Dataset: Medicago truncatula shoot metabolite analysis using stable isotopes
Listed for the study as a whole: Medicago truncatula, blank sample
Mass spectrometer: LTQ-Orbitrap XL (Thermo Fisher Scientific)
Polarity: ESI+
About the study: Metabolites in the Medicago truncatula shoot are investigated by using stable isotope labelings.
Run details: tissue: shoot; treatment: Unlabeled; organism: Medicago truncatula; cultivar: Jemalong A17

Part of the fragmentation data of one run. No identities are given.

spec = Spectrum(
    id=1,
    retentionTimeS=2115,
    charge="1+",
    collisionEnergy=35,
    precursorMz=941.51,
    mz_array=[797.19,555.35,924.94,739.35,648.27,732.25,907.52,602.65,622.44,423.44,567.43,678.19,898.58,661.54],
    intensity_array=[100,85,81,79,67,62,58,47,45,44,44,43,40,36]
)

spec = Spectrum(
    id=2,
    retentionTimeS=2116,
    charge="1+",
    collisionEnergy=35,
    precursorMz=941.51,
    mz_array=[924.55,857.25,615.29,896.48,686.04,621.43,795.98,616.02,899.84,598.35,439.05,911.10,910.28,597.50],
    intensity_array=[100,55,47,43,36,36,30,28,27,27,25,25,23,23]
)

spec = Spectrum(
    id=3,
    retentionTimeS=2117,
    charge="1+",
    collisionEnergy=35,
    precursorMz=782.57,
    mz_array=[722.51,723.56,502.52,457.11,585.03,763.93,520.41,529.72,598.46,721.22,426.56,599.37,585.83,583.53],
    intensity_array=[100,41,38,29,24,18,16,10,9,9,8,8,8,7]
)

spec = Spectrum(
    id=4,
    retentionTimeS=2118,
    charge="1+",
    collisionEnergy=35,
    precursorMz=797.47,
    mz_array=[599.36,441.33,423.36,581.42,617.04,405.40,598.73,365.26],
    intensity_array=[100,70,56,25,19,14,9,3]
)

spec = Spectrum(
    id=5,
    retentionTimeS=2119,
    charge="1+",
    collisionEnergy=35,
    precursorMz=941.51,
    mz_array=[440.27,614.82,796.34,896.39,923.76,795.19,716.47,693.43,879.44,865.18,597.79,524.88,657.18,857.52],
    intensity_array=[100,94,77,72,65,63,54,50,49,47,42,41,39,38]
)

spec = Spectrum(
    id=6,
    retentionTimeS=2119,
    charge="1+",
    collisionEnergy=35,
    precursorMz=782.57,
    mz_array=[722.51,723.57,764.53,598.78,502.57,701.25,763.76,610.55,489.47,598.15,584.76,680.79,695.85,525.33],
    intensity_array=[100,38,20,12,10,6,6,5,5,4,4,3,3,3]
)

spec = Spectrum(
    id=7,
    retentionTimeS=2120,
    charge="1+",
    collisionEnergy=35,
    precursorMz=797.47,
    mz_array=[599.27,441.23,423.43,617.06,581.32,600.29,634.90,616.37,405.58,422.81],
    intensity_array=[100,54,35,31,19,8,6,6,5,3]
)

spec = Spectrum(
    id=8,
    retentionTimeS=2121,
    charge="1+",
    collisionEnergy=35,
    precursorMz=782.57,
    mz_array=[722.48,723.46,502.51,520.60,721.71,599.59,598.56,500.29,607.76,739.47,339.51,334.41,645.19,764.30],
    intensity_array=[100,63,52,30,27,17,14,12,11,9,8,8,8,7]
)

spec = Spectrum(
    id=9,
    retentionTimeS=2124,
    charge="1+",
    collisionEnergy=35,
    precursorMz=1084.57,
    mz_array=[964.53,1066.46,994.39,937.87,949.53,480.57,953.79,1012.91,986.45,507.28,999.18,439.04,1031.22,795.47],
    intensity_array=[100,44,36,22,21,20,15,13,12,12,11,11,10,9]
)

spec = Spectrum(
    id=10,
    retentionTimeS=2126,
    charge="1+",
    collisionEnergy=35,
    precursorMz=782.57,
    mz_array=[722.65,721.99,457.31,502.62,764.34,723.68,520.53,598.21,641.45,750.43,479.61,439.08,599.82,694.66],
    intensity_array=[100,45,41,29,24,21,15,11,7,6,5,5,5,4]
)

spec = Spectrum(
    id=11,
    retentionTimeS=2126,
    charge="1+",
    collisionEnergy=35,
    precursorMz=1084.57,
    mz_array=[1066.62,955.56,949.76,999.51,909.98,966.12,390.65,1066.00,964.72,986.77,719.47,1048.68,1012.29,577.73],
    intensity_array=[100,92,91,75,55,55,50,47,38,38,36,32,30,25]
)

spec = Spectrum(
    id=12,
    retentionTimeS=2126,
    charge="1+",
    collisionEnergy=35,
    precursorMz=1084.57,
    mz_array=[1000.48,760.83,956.65,786.50,853.67,1021.87,641.77,1067.60,745.60,965.76,1068.34,883.51,1004.80,875.55],
    intensity_array=[100,86,67,67,53,49,38,33,33,32,30,26,25,23]
)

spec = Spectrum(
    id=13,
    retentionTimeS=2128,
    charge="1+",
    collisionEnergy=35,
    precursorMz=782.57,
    mz_array=[722.48,502.67,457.39,598.40,718.85,520.51,747.16,439.35,723.57,721.78,764.48,599.65,413.42,765.41],
    intensity_array=[100,39,35,28,22,22,21,15,12,12,11,11,11,7]
)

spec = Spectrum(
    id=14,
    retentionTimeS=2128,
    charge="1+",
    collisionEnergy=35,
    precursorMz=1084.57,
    mz_array=[991.35,760.74,1009.71,999.08,1040.35,937.81,948.68,921.94,940.21,370.77,1016.13,1066.97,955.53,676.70],
    intensity_array=[100,71,61,59,58,54,53,44,40,37,34,34,31,28]
)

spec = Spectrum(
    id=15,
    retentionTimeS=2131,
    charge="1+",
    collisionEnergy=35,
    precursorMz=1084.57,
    mz_array=[964.54,583.25,955.66,936.97,963.46,1021.66,523.95,1040.78,1063.44,828.23,421.46,839.58,999.75,1066.24],
    intensity_array=[100,98,86,85,84,79,78,60,54,53,52,45,44,43]
)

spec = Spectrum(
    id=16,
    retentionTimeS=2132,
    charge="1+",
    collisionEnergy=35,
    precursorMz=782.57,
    mz_array=[722.36,723.54,502.63,520.33,764.37,599.55,457.21,721.44,598.55,692.04,702.74,631.15,747.65,763.51],
    intensity_array=[100,51,28,25,13,12,10,10,9,8,7,6,5,5]
)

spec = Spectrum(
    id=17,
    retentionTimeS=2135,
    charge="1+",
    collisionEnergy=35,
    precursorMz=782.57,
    mz_array=[722.45,723.40,502.46,598.63,697.04,457.30,520.40,736.45,425.34,639.19,738.78,512.53,584.93,586.79],
    intensity_array=[100,30,27,14,11,11,9,8,7,7,6,6,5,5]
)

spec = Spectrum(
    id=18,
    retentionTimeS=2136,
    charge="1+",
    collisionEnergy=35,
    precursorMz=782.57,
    mz_array=[723.53,765.33,521.42,611.92,740.48,458.54,502.27,724.62,353.48,520.60,503.59,643.05,512.88,621.72],
    intensity_array=[100,79,65,58,43,42,39,35,35,35,33,31,30,27]
)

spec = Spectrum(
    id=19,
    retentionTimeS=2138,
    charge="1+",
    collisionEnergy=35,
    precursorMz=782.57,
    mz_array=[765.57,737.52,724.48,521.51,503.53,502.53,535.32,385.04,458.33,702.62,255.55,643.63,720.82,723.63],
    intensity_array=[100,71,69,53,49,45,45,36,31,30,29,28,27,25]
)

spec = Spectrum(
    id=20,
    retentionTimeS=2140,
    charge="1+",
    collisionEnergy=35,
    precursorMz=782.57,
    mz_array=[765.08,737.27,535.26,502.39,739.66,697.90,255.09,695.47,671.65,723.34,575.38,766.30,703.41,523.29],
    intensity_array=[100,64,54,49,39,37,34,34,32,30,30,28,27,27]
)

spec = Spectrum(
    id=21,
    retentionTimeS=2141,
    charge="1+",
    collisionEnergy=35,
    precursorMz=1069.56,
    mz_array=[725.14,923.13,743.10,567.10,423.39,581.39,730.97,585.10,742.40,761.00,907.03,724.52,599.22,549.24],
    intensity_array=[100,63,61,52,49,48,36,29,25,20,18,16,12,10]
)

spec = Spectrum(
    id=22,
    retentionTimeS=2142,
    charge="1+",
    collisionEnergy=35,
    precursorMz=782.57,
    mz_array=[722.44,721.84,723.35,502.47,598.65,736.35,520.45,599.69,764.32,765.25,696.69,323.42,527.42,453.50],
    intensity_array=[100,25,25,14,14,12,12,10,8,6,6,5,5,4]
)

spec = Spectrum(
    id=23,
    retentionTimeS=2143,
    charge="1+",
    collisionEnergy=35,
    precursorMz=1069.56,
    mz_array=[1034.33,1052.40,1006.28,850.59,901.50,1026.58,1002.75,985.84,993.62,1023.56,984.26,781.21,1038.52,1035.42],
    intensity_array=[100,94,90,86,59,56,50,41,40,38,38,37,28,27]
)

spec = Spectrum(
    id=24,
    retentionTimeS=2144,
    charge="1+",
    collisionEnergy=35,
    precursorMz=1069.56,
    mz_array=[725.15,742.91,423.43,581.44,923.09,567.07,584.94,731.16,761.11,907.19,742.22,599.37,922.36,906.56],
    intensity_array=[100,75,44,43,42,39,25,25,21,14,11,9,9,8]
)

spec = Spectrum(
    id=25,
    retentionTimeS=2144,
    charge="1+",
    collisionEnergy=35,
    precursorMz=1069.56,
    mz_array=[934.34,985.31,908.04,743.08,1052.56,1003.47,661.27,966.60,748.82,1042.87,731.44,517.27,501.17,993.30],
    intensity_array=[100,96,93,84,73,72,63,60,53,40,35,35,34,34]
)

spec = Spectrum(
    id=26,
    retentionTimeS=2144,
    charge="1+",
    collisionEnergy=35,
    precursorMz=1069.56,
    mz_array=[1051.41,1002.98,990.56,791.40,1027.85,1031.06,927.82,1025.43,1011.45,918.39,985.50,986.46,841.35,793.46],
    intensity_array=[100,78,61,56,54,54,51,47,44,44,44,43,42,37]
)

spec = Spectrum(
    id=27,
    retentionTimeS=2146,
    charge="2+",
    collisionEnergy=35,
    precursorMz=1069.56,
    mz_array=[725.13,743.02,566.96,922.93,423.38,581.33,585.09,731.16,761.15,907.30,742.28,760.39,405.41,599.25],
    intensity_array=[100,88,60,56,52,44,28,27,23,16,13,13,13,12]
)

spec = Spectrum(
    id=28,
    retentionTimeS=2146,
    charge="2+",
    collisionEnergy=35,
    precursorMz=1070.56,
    mz_array=[423.23,922.49,567.08,568.59,963.31,760.67,599.57,308.65,1050.93,1052.60,581.69,731.02,500.49,939.72],
    intensity_array=[100,60,41,37,36,35,32,31,28,22,22,21,21,21]
)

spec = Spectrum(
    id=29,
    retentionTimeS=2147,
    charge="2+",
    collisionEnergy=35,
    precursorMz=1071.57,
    mz_array=[496.45,1027.72,909.67,1053.57,663.89,673.76,885.41,1009.53,757.60],
    intensity_array=[100,78,53,40,38,29,17,13,12]
)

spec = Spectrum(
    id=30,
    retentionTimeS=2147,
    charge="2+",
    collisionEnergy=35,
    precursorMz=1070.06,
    mz_array=[1025.73,1052.27,1051.47,906.80,725.16,423.49,805.78,731.00,889.22,908.64,459.66,717.24,943.57,567.21],
    intensity_array=[100,96,74,74,67,66,54,51,46,41,41,36,30,26]
)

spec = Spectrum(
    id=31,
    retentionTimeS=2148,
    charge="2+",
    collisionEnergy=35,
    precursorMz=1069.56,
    mz_array=[725.12,743.10,423.42,567.00,922.85,581.43,731.26,585.00,760.68,742.30,907.09,405.43,599.47,441.49],
    intensity_array=[100,65,51,46,44,35,25,23,23,19,16,8,8,8]
)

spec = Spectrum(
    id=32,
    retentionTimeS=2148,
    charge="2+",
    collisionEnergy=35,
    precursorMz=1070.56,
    mz_array=[724.98,814.41,1100.22,1147.27,726.20,1294.93,941.55,1051.61,881.13,397.39,649.41,423.28,963.61,743.45],
    intensity_array=[100,76,47,45,40,39,39,37,36,34,30,29,29,28]
)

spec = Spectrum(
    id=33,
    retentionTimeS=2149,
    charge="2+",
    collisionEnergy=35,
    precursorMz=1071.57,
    mz_array=[926.03,895.54,494.74,719.84,1053.94,908.77,496.55,909.66],
    intensity_array=[100,58,42,36,29,22,20,17]
)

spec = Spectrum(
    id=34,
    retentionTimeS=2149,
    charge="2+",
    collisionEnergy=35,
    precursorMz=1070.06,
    mz_array=[907.17,1024.35,761.70,743.04,1353.28,923.33,762.34,746.06,605.12,338.71,405.25,617.87,695.06,1051.84],
    intensity_array=[100,82,74,54,33,32,31,31,27,27,26,25,24,19]
)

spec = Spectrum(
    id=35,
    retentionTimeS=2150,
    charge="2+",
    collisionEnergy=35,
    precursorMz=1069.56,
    mz_array=[725.08,743.07,923.05,567.13,581.38,423.40,731.15,585.14,761.11,566.41,907.26,742.20,922.22,405.48],
    intensity_array=[100,68,42,37,37,36,29,21,16,12,12,10,10,10]
)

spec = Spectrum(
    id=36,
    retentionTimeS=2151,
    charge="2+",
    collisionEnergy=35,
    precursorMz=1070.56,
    mz_array=[725.16,581.46,743.38,760.48,423.44,566.92,861.32,996.46,921.89,742.72,731.09,907.82,325.71,889.11],
    intensity_array=[100,73,72,42,42,29,20,20,17,17,16,16,15,14]
)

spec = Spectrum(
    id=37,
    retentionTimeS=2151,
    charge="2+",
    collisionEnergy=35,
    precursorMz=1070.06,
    mz_array=[725.27,907.71,584.91,761.77,566.86,761.09,729.86,965.87,908.76,746.52,598.95,423.67,722.60,905.11],
    intensity_array=[100,55,48,43,41,32,29,27,23,23,22,17,15,12]
)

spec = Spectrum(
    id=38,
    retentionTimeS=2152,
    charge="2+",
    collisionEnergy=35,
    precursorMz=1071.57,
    mz_array=[927.64,986.74,1035.44,496.41,985.51,743.31,836.65,801.33,973.00],
    intensity_array=[100,95,78,78,60,40,40,39,36]
)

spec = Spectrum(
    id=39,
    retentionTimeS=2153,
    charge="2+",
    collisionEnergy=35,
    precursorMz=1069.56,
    mz_array=[725.11,743.04,923.07,567.02,423.32,581.32,760.81,585.20,731.22,906.91,742.24,441.22,599.23,566.30],
    intensity_array=[100,68,49,44,42,40,24,19,19,19,15,9,8,8]
)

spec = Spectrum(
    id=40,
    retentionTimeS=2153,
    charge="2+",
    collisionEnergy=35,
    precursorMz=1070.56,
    mz_array=[581.36,567.15,725.15,423.32,911.66,743.21,907.02,922.90,440.45,713.63,985.74,587.38,742.52,585.00],
    intensity_array=[100,71,65,58,34,34,28,25,23,21,20,20,18,17]
)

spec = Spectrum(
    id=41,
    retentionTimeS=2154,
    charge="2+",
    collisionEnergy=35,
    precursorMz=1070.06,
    mz_array=[923.41,743.07,987.86,566.95,725.26,1023.58,584.85,1206.98,981.47,893.92,921.93,661.40,907.56,311.51],
    intensity_array=[100,93,76,76,68,65,54,49,41,41,40,37,35,33]
)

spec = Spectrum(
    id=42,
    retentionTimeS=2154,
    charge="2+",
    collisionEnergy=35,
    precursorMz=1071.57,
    mz_array=[923.72,1134.45,475.37,885.56,496.85,537.39,719.30,928.41,985.81,743.49,899.35,747.62],
    intensity_array=[100,48,24,16,15,13,11,7,7,5,5,4]
)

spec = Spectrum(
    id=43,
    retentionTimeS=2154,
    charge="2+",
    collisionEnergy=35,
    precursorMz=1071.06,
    mz_array=[726.29,924.12,567.78,423.29,1505.01,762.13,387.87,995.52,582.52,777.40,1053.87,581.71,567.07,731.44],
    intensity_array=[100,90,76,64,54,54,52,49,45,40,39,37,32,32]
)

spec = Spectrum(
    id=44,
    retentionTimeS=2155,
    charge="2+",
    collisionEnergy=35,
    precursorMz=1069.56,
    mz_array=[725.19,923.06,742.99,567.14,581.44,423.31,731.05,585.13,760.93,742.27,922.39,906.92,405.37,441.25],
    intensity_array=[100,72,67,42,42,38,21,20,20,14,14,14,11,8]
)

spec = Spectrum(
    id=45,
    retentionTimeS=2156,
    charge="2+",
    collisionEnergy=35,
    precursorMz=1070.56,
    mz_array=[725.26,922.96,743.06,1051.26,423.58,581.39,585.00,760.87,905.13,567.14,906.97,1475.08,599.38,379.78],
    intensity_array=[100,91,53,42,32,28,17,16,16,15,13,12,10,9]
)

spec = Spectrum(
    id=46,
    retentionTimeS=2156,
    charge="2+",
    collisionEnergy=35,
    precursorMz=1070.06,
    mz_array=[581.43,923.22,566.99,423.49,724.80,1025.91,1052.06,586.72,380.66,749.57,745.47,405.62,583.70,444.84],
    intensity_array=[100,99,75,61,40,30,29,27,27,19,19,16,13,12]
)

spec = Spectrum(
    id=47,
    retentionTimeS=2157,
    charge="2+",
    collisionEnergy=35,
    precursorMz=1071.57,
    mz_array=[997.87,611.63,909.58,927.73,496.84,1053.36,747.90,1025.51,982.41,1026.81],
    intensity_array=[100,50,36,34,32,31,30,21,16,15]
)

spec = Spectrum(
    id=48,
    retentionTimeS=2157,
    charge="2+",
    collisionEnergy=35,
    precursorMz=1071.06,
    mz_array=[923.77,726.18,762.11,423.43,1053.47,424.46,1052.31,725.11,906.01,618.66,600.57,836.40,496.53,774.38],
    intensity_array=[100,67,42,32,32,30,30,29,28,27,25,24,21,20]
)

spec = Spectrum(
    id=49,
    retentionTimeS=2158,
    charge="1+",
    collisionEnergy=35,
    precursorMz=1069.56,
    mz_array=[923.10,725.26,742.76,566.94,423.46,581.36,1051.01,906.71,598.97,441.44,584.87,724.65,731.11,760.63],
    intensity_array=[100,60,40,35,25,23,13,12,9,9,8,8,7,6]
)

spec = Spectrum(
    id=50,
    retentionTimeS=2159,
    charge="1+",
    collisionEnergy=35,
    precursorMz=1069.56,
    mz_array=[1039.16,995.07,986.28,1011.92,496.33,761.40,793.10,1053.73,1025.55],
    intensity_array=[100,89,72,67,60,58,49,36,25]
)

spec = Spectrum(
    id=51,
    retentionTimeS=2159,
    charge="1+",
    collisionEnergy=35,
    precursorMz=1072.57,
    mz_array=[1054.98,954.70,722.07,941.41,984.20],
    intensity_array=[100,28,8,6,5]
)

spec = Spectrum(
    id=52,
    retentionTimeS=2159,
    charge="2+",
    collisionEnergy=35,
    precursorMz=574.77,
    mz_array=[554.32,557.39,313.24,511.20,492.98,317.37,556.34,433.30,411.96,319.34,309.47,529.07,283.09,239.47],
    intensity_array=[100,15,12,11,10,8,7,7,7,6,6,6,6,6]
)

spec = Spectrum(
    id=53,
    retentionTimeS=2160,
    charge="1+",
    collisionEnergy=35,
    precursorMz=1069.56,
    mz_array=[923.21,725.23,743.00,581.34,423.50,567.07,922.50,731.07,585.09,760.94,405.27,724.60,906.82,599.32],
    intensity_array=[100,61,36,32,30,29,15,14,12,10,8,8,7,6]
)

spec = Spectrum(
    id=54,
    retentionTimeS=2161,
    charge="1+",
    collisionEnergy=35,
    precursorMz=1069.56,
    mz_array=[883.19,995.91,603.57,945.46,593.94,781.32,1053.53,747.41,419.42,461.51],
    intensity_array=[100,77,50,49,31,27,24,15,15,12]
)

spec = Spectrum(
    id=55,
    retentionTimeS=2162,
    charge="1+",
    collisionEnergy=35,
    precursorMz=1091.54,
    mz_array=[507.26,945.51,445.30,415.23,489.32,991.60,331.21,427.27,783.45,957.67,391.38,525.29,607.49],
    intensity_array=[100,49,33,25,22,19,17,12,11,5,5,4,4]
)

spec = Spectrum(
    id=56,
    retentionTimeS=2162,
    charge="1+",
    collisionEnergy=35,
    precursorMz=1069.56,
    mz_array=[923.12,725.15,743.02,423.33,567.03,581.38,922.51,585.11,731.31,761.01,730.69,405.46,441.25,906.91],
    intensity_array=[100,64,32,30,29,28,14,13,8,7,7,6,5,5]
)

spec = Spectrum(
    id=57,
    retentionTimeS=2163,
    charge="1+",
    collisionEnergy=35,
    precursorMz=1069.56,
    mz_array=[923.12,725.01,423.39,566.98,581.35,743.18,584.96,742.47,731.00,599.25,904.90,760.98,1051.11,906.28],
    intensity_array=[100,62,43,29,28,19,17,12,11,9,8,8,7,7]
)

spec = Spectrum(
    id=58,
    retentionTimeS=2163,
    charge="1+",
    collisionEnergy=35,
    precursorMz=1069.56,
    mz_array=[496.38,706.25,899.33,1025.59,1053.39,994.98,1034.81,873.88,913.68],
    intensity_array=[100,43,29,26,17,16,8,8,7]
)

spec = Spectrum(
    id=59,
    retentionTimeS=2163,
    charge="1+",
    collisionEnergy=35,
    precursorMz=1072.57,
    mz_array=[1055.63,568.48],
    intensity_array=[100,49]
)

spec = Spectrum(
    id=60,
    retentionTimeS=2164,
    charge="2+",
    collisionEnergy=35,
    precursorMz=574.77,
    mz_array=[554.39,574.80,263.27,300.53,556.16,484.46],
    intensity_array=[100,12,5,4,3,3]
)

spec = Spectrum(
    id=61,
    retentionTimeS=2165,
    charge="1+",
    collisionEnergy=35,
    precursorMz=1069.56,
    mz_array=[923.05,725.12,742.97,423.39,581.44,567.07,731.03,585.11,599.42,761.13,566.46,441.32,405.48,907.02],
    intensity_array=[100,58,28,28,26,23,13,12,6,6,6,5,5,4]
)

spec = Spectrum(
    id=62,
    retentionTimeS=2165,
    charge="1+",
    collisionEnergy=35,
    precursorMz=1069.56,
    mz_array=[923.16,725.26,743.09,581.44,566.90,730.93,423.06,423.67,922.52,742.45,924.03,760.86,617.14,1050.49],
    intensity_array=[100,64,31,28,27,16,15,14,13,13,12,12,9,9]
)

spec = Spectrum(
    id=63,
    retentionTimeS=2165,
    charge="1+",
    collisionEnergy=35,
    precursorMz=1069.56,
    mz_array=[909.79,497.34,687.66,667.45,829.28],
    intensity_array=[100,70,38,31,15]
)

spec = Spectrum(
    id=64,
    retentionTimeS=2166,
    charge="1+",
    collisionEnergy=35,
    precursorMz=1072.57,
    mz_array=[840.87],
    intensity_array=[100]
)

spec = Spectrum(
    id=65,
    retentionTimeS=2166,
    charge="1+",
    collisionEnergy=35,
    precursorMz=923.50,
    mz_array=[423.37,725.34,581.42,566.99,405.36,599.18,742.95,724.67,549.23,441.25,585.06,365.32],
    intensity_array=[100,95,90,81,28,25,25,20,12,8,7,7]
)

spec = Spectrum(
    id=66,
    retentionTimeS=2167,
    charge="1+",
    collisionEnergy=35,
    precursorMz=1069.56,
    mz_array=[923.08,725.29,566.99,423.41,742.99,581.36,585.05,731.08,724.67,760.92,405.50,599.26,441.30,742.27],
    intensity_array=[100,42,32,29,25,25,12,11,10,9,6,5,5,5]
)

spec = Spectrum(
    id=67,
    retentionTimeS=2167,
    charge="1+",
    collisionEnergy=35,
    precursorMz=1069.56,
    mz_array=[923.38,725.09,742.64,423.48,922.76,566.94,581.37,585.13,731.18,760.59,907.21,1051.06,441.35,888.45],
    intensity_array=[100,84,52,42,35,33,29,17,13,10,9,8,7,6]
)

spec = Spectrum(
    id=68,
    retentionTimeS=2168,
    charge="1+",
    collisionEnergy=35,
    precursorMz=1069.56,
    mz_array=[895.03,883.43,824.37,785.36,637.61,375.00,842.53,496.18,909.27,1026.68,925.01,497.10],
    intensity_array=[100,100,94,79,62,61,51,42,33,33,29,17]
)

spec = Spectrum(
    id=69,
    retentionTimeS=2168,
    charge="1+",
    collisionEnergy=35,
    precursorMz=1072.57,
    mz_array=[828.64],
    intensity_array=[100]
)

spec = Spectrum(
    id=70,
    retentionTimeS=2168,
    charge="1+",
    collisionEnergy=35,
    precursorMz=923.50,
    mz_array=[423.29,725.15,581.44,567.14,405.51,599.37,742.98,549.18,566.46,441.40,585.05],
    intensity_array=[100,97,73,59,27,25,24,12,7,6,5]
)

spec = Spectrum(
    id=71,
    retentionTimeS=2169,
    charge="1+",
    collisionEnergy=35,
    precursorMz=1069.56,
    mz_array=[923.11,725.08,567.09,423.43,581.38,743.16,585.12,731.04,922.49,742.53,760.96,405.46,566.43,599.39],
    intensity_array=[100,61,30,30,30,24,13,13,11,10,9,7,6,5]
)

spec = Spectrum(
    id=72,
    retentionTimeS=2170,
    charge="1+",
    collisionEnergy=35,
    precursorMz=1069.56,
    mz_array=[809.37,909.45,1010.83],
    intensity_array=[100,88,43]
)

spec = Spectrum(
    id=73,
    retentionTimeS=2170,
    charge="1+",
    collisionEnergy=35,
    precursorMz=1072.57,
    mz_array=[655.37,1028.82],
    intensity_array=[100,22]
)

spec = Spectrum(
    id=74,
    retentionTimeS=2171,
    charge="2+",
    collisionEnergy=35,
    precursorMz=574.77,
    mz_array=[554.46,317.48,556.48,497.19,727.43,501.23,313.20,563.41,465.20],
    intensity_array=[100,9,5,5,5,4,3,3,3]
)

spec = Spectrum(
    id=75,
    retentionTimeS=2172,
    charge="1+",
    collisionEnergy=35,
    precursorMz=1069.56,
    mz_array=[923.08,725.07,742.95,567.05,423.46,581.36,584.98,731.15,907.03,761.13,405.49,599.45,566.42,549.13],
    intensity_array=[100,51,27,26,25,24,13,11,7,6,5,5,4,4]
)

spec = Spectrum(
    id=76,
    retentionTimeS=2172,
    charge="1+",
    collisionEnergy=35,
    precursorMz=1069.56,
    mz_array=[923.05,725.09,567.06,742.85,730.81,423.44,581.46,585.03,760.87,1050.81,405.42,599.23,907.26,908.49],
    intensity_array=[100,39,28,26,20,15,14,13,10,8,8,8,6,4]
)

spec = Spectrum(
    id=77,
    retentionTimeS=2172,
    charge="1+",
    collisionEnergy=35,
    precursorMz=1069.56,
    mz_array=[1027.79,967.53,953.56,1053.65,950.01,496.54,1025.61],
    intensity_array=[100,94,27,21,19,12,11]
)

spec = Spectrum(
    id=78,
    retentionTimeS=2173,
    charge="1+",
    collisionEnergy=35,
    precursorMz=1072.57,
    mz_array=[986.54,1053.01,616.70],
    intensity_array=[100,30,25]
)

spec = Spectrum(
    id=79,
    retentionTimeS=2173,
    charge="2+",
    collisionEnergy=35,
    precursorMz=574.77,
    mz_array=[554.33,557.08,556.43,317.29,543.13,531.50,262.14,533.16,328.86,244.75,263.32,367.14,511.26,529.30],
    intensity_array=[100,17,13,9,7,6,6,6,5,4,4,4,4,4]
)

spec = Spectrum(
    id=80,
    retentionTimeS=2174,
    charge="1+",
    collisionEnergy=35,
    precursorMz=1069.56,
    mz_array=[1053.24,813.30,631.39,1026.26,995.54,793.12,939.79,957.20,561.07,997.45,941.52,497.65],
    intensity_array=[100,62,56,37,36,28,27,22,19,15,12,10]
)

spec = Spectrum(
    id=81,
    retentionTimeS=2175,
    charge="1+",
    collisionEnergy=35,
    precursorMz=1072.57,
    mz_array=[818.42,526.54,702.22,816.81,478.35,1054.46,1026.39,954.78,1012.77,892.39,447.46,1022.35,351.24],
    intensity_array=[100,38,33,32,28,27,23,19,17,15,13,10,9]
)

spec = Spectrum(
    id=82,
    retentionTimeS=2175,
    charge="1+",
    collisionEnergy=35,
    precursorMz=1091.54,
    mz_array=[507.15,945.57,445.19,415.22,489.11,331.19,991.68,783.44,427.26,957.56,607.50,391.29,349.34,525.29],
    intensity_array=[100,55,37,23,22,20,18,16,15,6,4,4,4,3]
)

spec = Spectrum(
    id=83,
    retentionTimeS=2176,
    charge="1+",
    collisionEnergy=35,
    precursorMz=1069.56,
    mz_array=[923.24,725.13,742.90,581.38,566.93,423.45,922.50,584.59,726.22,906.65,760.92,730.73,1051.09,993.98],
    intensity_array=[100,52,40,33,22,22,14,13,10,10,7,7,7,6]
)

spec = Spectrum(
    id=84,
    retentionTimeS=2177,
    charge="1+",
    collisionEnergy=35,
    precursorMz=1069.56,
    mz_array=[979.55,689.56,896.37,928.61,496.65,927.34,955.17,1011.71,331.53,451.39,563.14],
    intensity_array=[100,86,82,49,39,39,29,18,18,17,15]
)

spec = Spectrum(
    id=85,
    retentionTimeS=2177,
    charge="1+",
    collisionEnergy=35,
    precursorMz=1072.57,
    mz_array=[742.47,761.72,1055.50,1026.12,954.39,1054.16,973.98,502.55,816.89,886.48,1045.55,928.49,967.92,1029.75],
    intensity_array=[100,81,52,49,44,37,35,35,28,25,24,23,16,7]
)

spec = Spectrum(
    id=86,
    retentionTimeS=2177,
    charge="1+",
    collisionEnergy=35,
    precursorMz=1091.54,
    mz_array=[507.21,945.55,445.28,331.22,415.30,991.51,489.22,783.48,427.22,525.28,607.55],
    intensity_array=[100,52,39,23,23,20,17,17,14,5,4]
)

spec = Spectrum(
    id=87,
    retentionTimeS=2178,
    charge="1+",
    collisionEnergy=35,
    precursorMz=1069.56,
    mz_array=[923.18,725.12,567.10,423.33,742.73,581.54,731.09,585.06,599.35,907.06,580.91,743.46,761.16,405.53],
    intensity_array=[100,44,40,33,31,24,14,13,9,9,7,7,5,5]
)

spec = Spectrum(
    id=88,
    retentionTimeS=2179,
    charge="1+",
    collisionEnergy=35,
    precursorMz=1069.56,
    mz_array=[986.64,781.70,939.82,499.40,772.49,712.94,671.62,985.77,727.33,643.22,950.12,909.11,581.09],
    intensity_array=[100,95,87,67,59,57,51,50,32,23,23,22,19]
)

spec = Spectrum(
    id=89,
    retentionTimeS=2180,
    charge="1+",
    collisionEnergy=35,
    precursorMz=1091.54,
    mz_array=[507.27,945.57,445.28,331.27,415.31,991.50,489.19,783.46,427.33,525.27,349.16,957.62,391.30],
    intensity_array=[100,54,30,20,18,16,15,12,11,5,4,4,4]
)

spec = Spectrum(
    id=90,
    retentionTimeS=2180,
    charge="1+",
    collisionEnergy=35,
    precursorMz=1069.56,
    mz_array=[923.03,725.11,743.01,423.41,567.04,581.37,585.17,731.06,907.01,405.44,599.26,761.05,441.26,760.44],
    intensity_array=[100,54,31,30,28,23,11,10,6,6,6,5,5,4]
)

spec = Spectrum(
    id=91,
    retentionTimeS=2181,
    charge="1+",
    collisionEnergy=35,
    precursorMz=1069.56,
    mz_array=[923.18,725.07,566.94,742.81,581.36,423.36,907.00,883.56,1005.12,761.24,711.45,985.25,585.01,730.99],
    intensity_array=[100,55,41,36,23,14,14,10,9,9,9,9,8,8]
)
